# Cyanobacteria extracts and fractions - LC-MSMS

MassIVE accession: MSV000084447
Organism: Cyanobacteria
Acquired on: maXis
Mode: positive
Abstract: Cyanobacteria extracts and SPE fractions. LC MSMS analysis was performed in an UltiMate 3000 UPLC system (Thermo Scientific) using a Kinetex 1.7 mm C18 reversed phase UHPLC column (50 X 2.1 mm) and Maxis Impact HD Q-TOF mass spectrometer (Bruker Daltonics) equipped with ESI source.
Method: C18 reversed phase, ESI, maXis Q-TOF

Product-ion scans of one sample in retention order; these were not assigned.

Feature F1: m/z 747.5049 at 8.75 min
          mz    INTENSITY
=========================
    747.5043          100
    497.3057           16
    491.2590            7
    498.3087            5
    313.2636            2
    142.9161            2
    492.2625            2
    744.6314            1
    164.9014            1
    243.0710            1
    745.5042            1
    380.3095            1
    499.3112            1
    239.2216            1
    314.2658            1
    744.5093            1
    745.6328            1
    475.3171            1

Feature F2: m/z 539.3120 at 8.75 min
          mz    INTENSITY
=========================
    142.9158          100
    536.2734           21
    536.5124           11
    537.5245            9
    282.2696            7
    144.9123            7
    537.2750            6
    468.4576            6
    499.2702            4
    448.2153            3
    508.2695            3
    469.4600            3
    299.0519            3
    160.9285            3
    470.4677            2

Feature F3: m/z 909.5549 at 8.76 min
          mz    INTENSITY
=========================
    631.2543          100
    909.5569           76
    632.2571           44
    581.2137           17
    633.2599            8
    747.5048            7
    582.2187            6
    537.2243            5
    587.2623            5
    555.2343            5
    613.2405            3
    556.2361            3
    538.2299            2
    614.2459            2
    685.4834            2
    572.2424            2
    599.2245            2

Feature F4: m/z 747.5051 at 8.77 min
          mz    INTENSITY
=========================
    747.5045          100
    497.3058           20
    491.2584            8
    498.3094            6
    313.2637            2
    492.2597            2
    239.2204            1
    243.0685            1
    744.5162            1
    314.2686            1
    142.9166            1
    499.3167            1
    475.3237            1
    185.0247            1
    127.0151            1
    744.6375            1

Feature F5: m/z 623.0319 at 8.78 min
          mz    INTENSITY
=========================
    623.0316          100
    540.0038           90
    477.9852           34
    558.0154           25
    475.9900           17
    393.9646           16
    142.9158           16
    455.9818           15
    413.9705           12
    415.9667           12
    541.0089            9
    331.9446            9
    351.9519            6
    289.9322            6
    457.9793            5
    478.9853            4
    559.0174            4
    373.9550            4
    353.9479            4
    395.9576            4

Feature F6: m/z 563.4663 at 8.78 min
          mz    INTENSITY
=========================
    313.2637          100
    560.5184           37
    314.2668           27
    561.5214           23
    135.0927           22
    233.1782           20
    215.1632           18
    307.2161           14
    560.3756           13
    147.0942           11
    561.3975           11
    397.3730            9
     93.0414            8
    109.0740            8
    205.1773            7
     95.0565            7
    149.1114            7
    173.1128            7
    257.2342            6
    216.1671            6
    117.0459            5
    189.1471            5
    187.1320            5
    560.4500            5
    159.0930            5
    123.0914            4
    145.0795            4
     81.0392            4

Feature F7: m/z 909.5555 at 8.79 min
          mz    INTENSITY
=========================
    631.2520          100
    909.5552           78
    632.2559           45
    581.2156           13
    633.2646            9
    555.2369            7
    587.2644            6
    537.2217            6
    613.2412            5
    582.2198            4
    599.2242            3
    572.2410            3
    747.4985            3
    614.2430            3
    634.2565            2
    571.2369            2

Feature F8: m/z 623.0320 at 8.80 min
          mz    INTENSITY
=========================
    623.0310          100
    540.0044           77
    477.9861           30
    558.0148           25
    393.9632           17
    475.9902           16
    455.9830           12
    142.9156           11
    415.9652            8
    413.9718            8
    541.0066            8
    331.9447            7
    351.9505            6
    457.9790            5
    289.9326            5
    353.9471            4

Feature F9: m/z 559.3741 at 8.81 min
          mz    INTENSITY
=========================
    559.3734          100
    165.0693           39
    123.0565           32
    121.0393           27
    556.4797           23
    149.0368           23
    231.1223           18
    105.0433           14
    397.3769           13
    107.0225           13
    109.0391           11
    557.4910           11
    145.0782           11
    119.0607            9
    133.0401            9
    175.1294            9
    265.0490            8
    557.3975            8
    557.2599            8
    107.0590            7
     95.0568            6
    215.1672            6
    313.2616            6
    169.0840            6
    137.0718            6
    173.1131            6
    109.0759            5
     95.0191            5

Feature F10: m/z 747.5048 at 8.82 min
          mz    INTENSITY
=========================
    744.5131          100
    747.5038           68
    745.5152           42
    301.0497           15
    299.0507           13
    300.0507           12
    497.3087           11
    360.0189           11
    283.0372           10
    743.5087           10
    239.0812           10
    361.0174           10
    302.0488            8
    149.0218            8
    225.0266            8
    417.0271            8
    744.6406            7
    142.9145            7
    491.2596            7
    167.0344            7
    357.0581            7
    281.0366            7
    380.3078            6
    359.0174            6
    362.0211            5
    264.8335            5
    341.0105            5
    184.0550            5

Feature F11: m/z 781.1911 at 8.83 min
          mz    INTENSITY
=========================
    781.1912          100
    355.0616           10
    357.0595           10
    356.0623            7
    299.0506            5
    223.0474            4
    300.0516            3
    359.0209            3
    361.0184            3
    301.0489            3
    373.0892            3
    371.0932            3
    358.0609            3
    284.9978            3
    431.0815            3
    360.0196            2
    372.0945            2
    281.0391            2
    430.0820            2
    429.0836            2
    225.0390            2
    224.0484            2
    286.9956            1
    285.9980            1
    341.0083            1
    343.0068            1
    283.0368            1
    282.0402            1

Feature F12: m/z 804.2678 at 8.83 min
          mz    INTENSITY
=========================
    541.1186          100
    467.0971           66
    359.0474           53
    355.0614           46
    542.1196           43
    543.1165           37
    299.0503           29
    468.0972           23
    371.0946           22
    285.0254           20
    801.6109           17
    223.0482           17
    360.0456           17
    429.0833           15
    356.0614           15
    800.6085           15
    469.0969           14
    281.0391           13
    361.0441           13
    284.9988           12
    357.0579           12
    615.1349           10
    149.0240            9
    802.6185            9
    341.0087            9
    239.0798            8
    445.1130            8
    504.1068            7

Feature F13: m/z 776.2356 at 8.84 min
          mz    INTENSITY
=========================
    355.0615          100
    299.0508           41
    356.0621           36
    359.0201           35
    371.0931           33
    223.0477           29
    429.0831           23
    284.9976           21
    357.0596           20
    281.0387           16
    341.0092           13
    372.0939           13
    360.0208           12
    300.0514           11
    430.0835           10
    297.0713           10
    225.0281            9
    445.1146            9
    373.0869            8
    149.0228            7
    266.9859            7
    361.0185            7
    167.0351            7
    301.0488            7
    431.0819            6
    224.0481            6
    415.0304            5
    285.9985            5

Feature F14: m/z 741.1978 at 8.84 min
          mz    INTENSITY
=========================
    299.0504          100
    359.0199           52
    281.0390           42
    149.0229           32
    415.0306           29
    239.0800           27
    167.0352           26
    300.0512           26
    355.0611           21
    341.0086           21
    225.0272           20
    360.0209           17
    221.0681           16
    147.0435           15
    344.9675           15
    301.0482           15
    429.0828           14
    416.0312           12
    282.0393           11
    284.9979           10
    361.0182           10
    356.0621            8
    417.0284            8
    342.0094            7
     73.0158            7
    503.1039            6
    283.0357            6
    240.0811            6

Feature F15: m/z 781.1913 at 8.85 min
          mz    INTENSITY
=========================
    781.1915          100
    355.0617            8
    357.0599            8
    356.0627            6
    299.0509            4
    223.0474            4
    359.0201            3
    361.0189            3
    301.0488            3
    300.0517            3
    284.9982            2
    373.0912            2
    358.0604            2
    371.0935            2
    360.0211            2
    431.0819            2
    281.0388            2
    372.0944            2
    286.9956            1
    224.0487            1
    341.0084            1
    343.0074            1
    430.0839            1
    225.0387            1
    429.0834            1
    285.9986            1
    225.0330            1
    283.0363            1

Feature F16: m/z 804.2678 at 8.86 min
          mz    INTENSITY
=========================
    541.1193          100
    355.0609           89
    467.0978           77
    299.0506           68
    359.0475           64
    359.0222           54
    542.1201           49
    356.0630           39
    371.0927           38
    543.1197           33
    429.0842           32
    223.0481           28
    300.0533           26
    469.0970           24
    281.0392           23
    468.0982           23
    360.0231           23
    284.9980           20
    239.0805           18
    149.0230           17
    285.0255           17
    430.0844           17
    357.0613           16
    341.0066           15
    282.0394           15
    415.0311           14
    801.6153           14
    225.0274           14

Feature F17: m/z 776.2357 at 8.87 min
          mz    INTENSITY
=========================
    355.0617          100
    299.0509           40
    356.0623           36
    359.0204           33
    371.0934           32
    223.0478           29
    429.0832           24
    357.0600           20
    284.9980           19
    281.0392           17
    341.0092           15
    372.0942           12
    360.0213           11
    300.0516           11
    430.0845           10
    297.0710           10
    225.0281           10
    445.1150            9
    266.9864            8
    373.0875            7
    149.0230            7
    361.0186            7
    167.0353            6
    224.0486            6
    431.0825            6
    301.0489            6
    415.0313            5
    342.0092            5

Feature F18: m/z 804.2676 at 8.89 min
          mz    INTENSITY
=========================
    541.1186          100
    467.0989           64
    355.0616           55
    359.0458           50
    542.1182           50
    299.0521           42
    543.1202           37
    468.0987           26
    429.0842           24
    356.0628           21
    469.0959           19
    360.0483           17
    300.0510           17
    371.0949           17
    284.9978           16
    357.0581           15
    167.0348           15
    285.0253           15
    800.6072           14
    801.6118           13
    281.0403           13
    223.0479           13
    301.0499           13
    360.0287           12
    149.0233           12
    225.0295           12
    430.0829           10
    282.0397           10

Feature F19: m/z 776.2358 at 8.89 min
          mz    INTENSITY
=========================
    355.0617          100
    299.0509           42
    356.0623           36
    359.0203           36
    223.0480           31
    371.0934           29
    284.9981           22
    429.0833           21
    357.0603           19
    281.0391           16
    341.0092           14
    360.0216           12
    300.0516           11
    372.0941           10
    225.0281           10
    430.0844            9
    297.0708            9
    773.5219            8
    149.0228            8
    266.9863            7
    361.0186            7
    167.0352            7
    445.1152            7
    373.0860            7
    224.0490            7
    431.0820            6
    301.0491            6
    415.0312            6

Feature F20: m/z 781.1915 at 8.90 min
          mz    INTENSITY
=========================
    781.1906          100
    355.0616           13
    357.0597           12
    356.0623            9
    299.0511            7
    223.0480            5
    359.0208            5
    301.0488            4
    361.0185            4
    284.9974            4
    373.0901            4
    431.0820            4
    300.0513            4
    360.0215            4
    371.0934            3
    358.0613            3
    372.0935            3
    225.0441            3
    281.0386            2
    149.0224            2
    286.9962            2
    429.0829            2
    285.9987            2
    430.0837            2
    343.0059            2
    224.0476            2
    283.0366            2
    167.0352            2

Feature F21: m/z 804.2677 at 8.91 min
          mz    INTENSITY
=========================
    541.1199          100
    355.0603           74
    467.0974           71
    801.6089           62
    359.0499           54
    542.1158           47
    371.0918           42
    359.0205           41
    800.6072           40
    299.0498           39
    468.0984           33
    223.0481           32
    543.1197           30
    802.6224           24
    356.0610           23
    357.0588           22
    307.2157           21
    239.0810           20
    469.0935           20
    634.4064           19
    429.0872           18
    445.1125           17
    104.0788           17
    635.4156           16
    544.1254           15
    360.0195           15
    300.0502           15
    341.0096           14

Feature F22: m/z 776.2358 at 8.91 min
          mz    INTENSITY
=========================
    355.0616          100
    299.0509           40
    356.0621           37
    359.0204           35
    371.0938           30
    223.0475           29
    429.0833           23
    284.9975           22
    357.0598           18
    281.0391           15
    372.0942           12
    341.0095           12
    300.0520           12
    360.0202           11
    225.0274           11
    430.0844           10
    373.0873            9
    297.0709            8
    445.1143            8
    361.0188            8
    149.0231            7
    167.0353            7
    266.9864            7
    301.0479            6
    773.5209            6
    224.0480            6
    431.0819            6
    415.0302            6

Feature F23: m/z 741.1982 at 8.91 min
          mz    INTENSITY
=========================
    299.0508          100
    359.0208           48
    281.0393           38
    415.0293           31
    149.0231           30
    167.0349           27
    300.0509           27
    239.0805           26
    225.0272           20
    355.0609           20
    341.0088           19
    360.0210           19
    301.0490           16
    344.9664           16
    147.0438           13
    221.0676           13
    416.0285           11
    361.0189           11
    429.0837           11
    282.0401           10
    284.9979            9
    417.0298            9
    283.0336            7
    356.0614            7
    503.1038            7
    326.9567            6
    342.0104            6
    357.0611            6

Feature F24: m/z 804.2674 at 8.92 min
          mz    INTENSITY
=========================
    541.1191          100
    355.0627           91
    801.6120           72
    467.0978           65
    542.1156           45
    802.6098           45
    359.0440           42
    543.1204           42
    299.0513           36
    800.6066           36
    634.4027           31
    104.0804           30
    223.0459           29
    429.0816           26
    356.0612           26
    468.0984           26
    371.0970           25
    635.4130           24
    469.0970           21
    284.9980           18
    430.0824           18
    341.0055           17
    281.0352           17
    801.5212           17
    285.0296           16
    313.2639           16
    307.2119           15
    300.0524           15

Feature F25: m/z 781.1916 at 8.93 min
          mz    INTENSITY
=========================
    781.1907          100
    355.0613           14
    357.0596           13
    356.0617           10
    299.0505            7
    223.0477            6
    301.0484            5
    373.0901            5
    359.0199            5
    361.0186            4
    360.0204            4
    358.0604            4
    284.9967            4
    431.0827            4
    300.0513            4
    371.0936            4
    281.0395            3
    372.0939            3
    430.0832            3
    429.0819            2
    286.9973            2
    149.0231            2
    225.0316            2
    167.0347            2
    343.0081            2
    283.0373            2
    342.0117            2
    224.0480            2

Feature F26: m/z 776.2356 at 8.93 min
          mz    INTENSITY
=========================
    355.0617          100
    299.0503           41
    359.0201           38
    356.0617           36
    371.0932           30
    223.0478           28
    429.0840           22
    284.9980           22
    357.0592           21
    281.0401           15
    372.0948           13
    341.0099           13
    300.0511           12
    360.0219           12
    225.0272           11
    297.0711           11
    430.0842           10
    445.1159            8
    373.0874            8
    149.0222            8
    361.0173            7
    167.0350            7
    301.0483            6
    266.9873            6
    431.0817            6
    285.9991            6
     73.0159            6
    224.0488            5

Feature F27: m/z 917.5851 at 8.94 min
          mz    INTENSITY
=========================
    551.2632          100
    917.5836           73
    639.2817           64
    552.2695           57
    621.2714           34
    915.6073           30
    640.2845           26
    553.2728           15
    622.2742           13
    830.5746           12
    638.2739            9
    899.5748            9
    607.2530            7
    831.5797            7
    641.2876            6
    900.5814            6
    579.2597            6
    589.2432            5
    623.2540            5
    885.5547            3
    561.2477            3
    781.1852            3
    886.5634            3
    608.2556            3
    554.2717            2
    901.5792            2
    580.2600            2
    624.2514            2

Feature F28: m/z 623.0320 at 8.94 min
          mz    INTENSITY
=========================
    623.0329          100
    540.0041           74
    477.9861           31
    558.0150           29
    393.9640           17
    475.9887           15
    455.9832           13
    413.9722           11
    541.0042           10
    415.9662           10
    331.9443            7
    351.9523            5
    289.9316            4
    457.9792            4
    269.9236            4

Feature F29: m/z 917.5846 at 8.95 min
          mz    INTENSITY
=========================
    551.2638          100
    917.5847           68
    639.2826           63
    552.2684           57
    621.2704           35
    640.2838           22
    553.2720           15
    622.2740           14
    830.5770           10
    638.2741            9
    915.6104            9
    899.5748            8
    831.5746            7
    900.5750            7
    623.2544            6
    607.2529            6
    589.2443            5
    641.2862            5
    885.5609            4
    579.2619            4
    561.2474            3
    606.2541            3
    781.1933            3
    886.5653            3
    590.2473            3
    554.2783            2
    608.2527            2

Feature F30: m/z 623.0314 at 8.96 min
          mz    INTENSITY
=========================
    623.0319          100
    540.0042           72
    477.9854           28
    558.0143           27
    475.9885           15
    393.9641           14
    455.9819           12
    413.9702           10
    415.9654            9
    541.0041            7
    331.9442            6
    351.9512            5
    289.9304            5
    457.9790            4
    478.9845            4
    353.9460            4
